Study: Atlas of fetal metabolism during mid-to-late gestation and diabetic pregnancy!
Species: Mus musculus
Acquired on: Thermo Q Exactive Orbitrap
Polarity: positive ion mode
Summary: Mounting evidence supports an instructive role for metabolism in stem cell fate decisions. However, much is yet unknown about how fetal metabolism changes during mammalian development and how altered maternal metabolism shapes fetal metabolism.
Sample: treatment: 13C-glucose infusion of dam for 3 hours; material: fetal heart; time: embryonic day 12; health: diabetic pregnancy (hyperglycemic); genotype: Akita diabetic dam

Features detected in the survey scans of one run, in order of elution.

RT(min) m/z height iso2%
3.99 158.1173 6.7e5 -
3.99 241.1540 5.3e5 -
4.10 184.1176 5.7e5 -
4.21 137.0806 2.6e6 -
4.21 154.1071 8.1e5 -
4.21 362.0848 6.1e5 4
4.26 137.0456 2.0e6 -
4.26 144.1016 1.2e6 -
4.26 262.1642 2.4e5 -
4.31 88.0761 2.4e6 -
4.31 739.2168 3.0e5 15
4.37 228.0973 2.5e5 -
4.42 144.1016 1.3e6 -
4.42 533.6756 6.7e5 -
4.42 219.0969 3.3e5 23
4.42 343.1886 2.6e5 -
4.47 209.0915 1.7e6 -
4.47 162.0757 4.4e5 11
4.53 717.2350 4.4e6 13
4.58 204.1535 4.5e5 8
4.58 204.1126 4.1e5 -
4.58 204.2007 2.6e5 -
4.63 204.1225 5.6e7 9
4.63 132.1017 2.4e7 -
4.63 133.1050 1.7e6 -
4.63 121.0720 9.1e5 -
4.68 86.0968 8.6e5 -
4.68 133.0313 3.4e5 -
4.73 118.0993 5.9e5 -
4.78 368.1263 6.1e6 4
4.78 164.0914 4.4e5 6
4.78 324.1365 3.1e5 -
4.78 735.2455 2.5e5 44
4.84 150.0580 1.6e7 4
4.84 118.0724 7.6e5 -
4.84 118.0519 4.4e5 -
4.84 676.2071 4.1e5 -
4.84 118.1195 3.7e5 -
4.84 579.2136 3.2e5 -
4.84 119.0834 2.6e5 -
4.89 118.0863 7.0e7 -
4.89 248.1486 6.4e6 3
4.89 708.2298 1.4e6 -
4.89 133.0315 1.1e6 4
4.89 390.1081 3.2e5 -
4.94 118.0906 4.7e5 61
5.04 205.0967 4.0e6 -
5.04 119.0897 3.2e6 -
5.04 118.0894 6.2e5 12
5.04 118.1011 6.2e5 -
5.04 118.1205 4.7e5 -
5.04 118.0916 3.9e5 19
5.04 148.0601 3.6e5 -
5.04 118.0529 3.0e5 -
5.10 188.0702 1.2e6 -
5.10 616.1748 8.3e5 9
5.10 416.1836 2.5e5 -
5.15 350.1021 7.7e5 -
5.15 760.2408 3.1e5 13
5.20 405.1409 8.8e5 -
5.20 332.1457 6.4e5 -
5.20 882.7846 4.2e5 -
5.20 139.0499 4.0e5 -
5.25 201.0518 9.0e6 1
5.25 138.0547 1.0e6 3
5.25 304.1146 1.0e6 -
5.25 223.0336 9.9e5 -
5.25 401.0960 8.7e5 -
5.25 423.0778 8.1e5 3
5.25 218.0782 5.3e5 -
5.25 816.2193 3.6e5 13
5.25 371.1566 2.4e5 -
5.30 134.1173 7.1e6 -
5.30 434.1207 5.3e5 -
5.30 135.1207 4.6e5 -
5.30 315.1574 3.9e5 5
5.36 212.0905 3.8e5 -
5.36 444.1364 3.1e5 -
5.41 318.1302 2.3e6 2
5.41 244.0922 1.6e6 1
5.41 148.0965 5.8e5 -
5.41 112.0507 5.0e5 -
5.41 130.0860 2.7e5 -
5.46 166.1070 4.8e5 -
5.51 104.0708 1.4e6 -
5.51 378.1317 9.8e5 4
5.51 72.0813 6.8e5 -
5.51 329.1730 5.0e5 4
5.57 733.2534 4.0e5 14
5.57 173.0917 2.6e5 -
5.62 130.0861 1.1e6 -
5.67 297.0927 2.1e6 9
5.67 170.0920 1.7e6 -
5.67 152.0563 5.5e5 -
5.67 411.1319 3.7e5 4
5.67 325.0875 3.5e5 10
5.73 70.0657 2.5e5 -
5.78 116.1033 5.1e5 -
5.78 117.0677 3.2e5 -
5.83 116.0574 1.4e6 -
5.83 70.0657 8.9e5 -
5.83 116.0370 8.1e5 -
5.83 116.0824 6.7e5 -
5.83 319.0746 2.7e5 9
5.89 116.0839 1.6e6 -
5.89 731.2377 6.3e5 -
5.89 116.0761 4.2e5 -
5.89 133.0605 3.4e5 -
5.89 116.0543 2.8e5 -
5.89 160.0964 2.7e5 -
5.89 189.1228 2.4e5 -
5.94 116.0706 1.5e8 2
5.94 327.1573 2.4e6 5
5.94 136.0754 2.4e5 -
5.99 182.0808 2.8e6 -
5.99 231.1333 2.3e6 3
5.99 116.0568 1.6e6 2
5.99 116.0663 9.7e5 -
5.99 70.0657 9.1e5 1
5.99 117.0677 5.4e5 -
5.99 116.0652 3.7e5 -
5.99 138.0522 3.4e5 -
5.99 116.0876 2.8e5 -
6.05 122.0810 1.6e6 -
6.10 116.0672 1.1e6 -
6.10 146.0808 4.6e5 -
6.16 166.0527 6.6e5 -
6.16 143.0812 2.3e5 -
6.21 162.1177 7.0e5 -
6.21 162.0989 3.9e5 -
6.21 117.0678 2.9e5 -
6.21 162.1232 2.7e5 -
6.26 122.0811 6.3e6 -
6.26 162.0899 1.5e6 -
6.26 333.1679 1.3e6 4
6.26 162.1192 1.1e6 -
6.26 162.1265 5.1e5 -
6.26 162.0560 5.0e5 -
6.26 162.0834 3.9e5 -
6.26 160.1107 3.9e5 -
6.26 160.1399 2.5e5 -
6.26 197.0892 2.3e5 -
6.32 162.1120 1.6e8 1
6.32 160.1330 4.2e7 3
6.32 175.1073 2.7e6 -
6.32 146.1173 2.1e6 -
6.32 163.1093 6.2e5 -
6.37 162.0865 5.9e5 -
6.37 162.1670 5.9e5 -
6.43 247.0571 5.5e5 -
6.48 104.0708 2.4e6 -
6.53 284.1332 9.3e5 8
6.53 315.1574 4.2e5 -
6.53 203.0522 3.7e5 10
6.53 168.0763 3.6e5 -
6.59 212.0946 2.8e7 5
6.59 180.0863 5.9e5 8
6.59 194.0842 5.5e5 -
6.59 239.1384 4.8e5 -
6.59 198.0969 3.6e5 9
6.59 713.0651 3.2e5 -
6.59 711.0680 2.7e5 -
6.59 715.0622 2.4e5 -
6.64 282.1176 1.7e6 19
6.64 288.1376 8.8e5 -
6.64 183.0861 5.5e5 8
6.64 258.1272 4.6e5 10
6.64 349.1166 4.3e5 -
6.64 285.1276 2.5e5 -
6.64 229.1177 2.4e5 -
6.64 254.1139 2.4e5 -
6.70 252.1071 8.4e5 -
6.70 255.1172 3.6e5 -
6.70 253.1105 2.8e5 -
6.75 304.0994 6.1e5 22
6.75 274.0890 2.9e5 -
6.75 310.1196 2.8e5 -
6.80 205.0680 1.1e6 10
6.80 234.0764 1.1e6 12
6.80 331.1523 5.0e5 4
6.80 191.1023 3.8e5 -
6.80 211.0881 3.2e5 -
6.85 120.0655 1.9e7 1
6.85 102.0552 1.1e6 -
6.85 233.0627 9.6e5 6
6.85 121.0688 8.1e5 -
6.85 74.0606 3.8e5 -
6.85 228.1072 3.4e5 -
6.85 290.1338 3.0e5 8
6.85 250.0503 2.5e5 -
6.90 263.0730 4.4e5 -
6.96 245.0796 5.8e5 -
6.96 148.0035 3.7e5 -
7.01 108.0115 5.7e5 -
7.06 309.1282 5.4e5 -
7.06 315.1481 2.7e5 11
7.11 132.0656 4.8e6 -
7.11 143.0482 3.2e6 4
7.11 258.1507 6.9e5 -
7.11 167.0481 6.1e5 -
